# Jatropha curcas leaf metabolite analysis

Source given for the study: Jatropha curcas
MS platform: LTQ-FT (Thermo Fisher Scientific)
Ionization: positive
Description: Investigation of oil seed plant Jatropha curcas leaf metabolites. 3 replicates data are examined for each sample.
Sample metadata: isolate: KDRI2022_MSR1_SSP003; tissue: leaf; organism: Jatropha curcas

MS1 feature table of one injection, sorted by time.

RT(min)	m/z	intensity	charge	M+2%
44.20	235.181	9.0e4	-	-
44.25	309.998	3.0e4	-	-
44.52	886.539	3.8e4	1	14
44.67	376.038	7.3e4	1	-
44.67	677.373	2.4e4	1	-
44.73	235.181	7.6e4	1	-
44.76	376.038	8.7e4	-	-
44.76	309.998	4.0e4	-	-
44.88	308.001	4.2e4	-	-
44.92	353.269	9.5e4	1	-
44.95	532.348	4.9e5	1	3
44.95	537.304	2.9e5	1	3
44.95	1051.620	2.0e5	1	24
44.95	1046.664	1.0e5	1	17
44.95	532.329	7.1e4	1	4
44.95	537.284	5.5e4	1	3
44.95	515.322	5.4e4	-	-
44.95	1029.637	2.9e4	1	-
44.95	1051.545	2.6e4	1	-
44.95	1051.591	2.5e4	1	41
44.98	497.311	1.1e5	1	-
44.98	532.358	5.2e4	1	32
44.98	1123.597	4.8e4	1	22
44.98	308.001	4.5e4	1	84
44.98	537.314	2.4e4	1	41
45.02	376.038	7.7e4	-	-
45.16	478.293	2.8e4	-	-
45.39	380.032	2.3e4	-	-
45.48	293.211	2.5e4	1	-
45.54	235.181	6.1e4	-	-
45.69	309.998	3.4e4	-	-
45.88	235.181	6.6e4	-	-
46.29	518.325	3.6e4	1	-
46.39	376.038	5.8e4	-	-
46.48	347.219	4.8e4	1	-
46.64	235.181	5.6e4	1	-
46.64	376.038	5.5e4	-	-
46.64	309.998	3.3e4	-	-
46.87	235.181	5.0e4	-	-
46.93	376.038	5.0e4	-	-
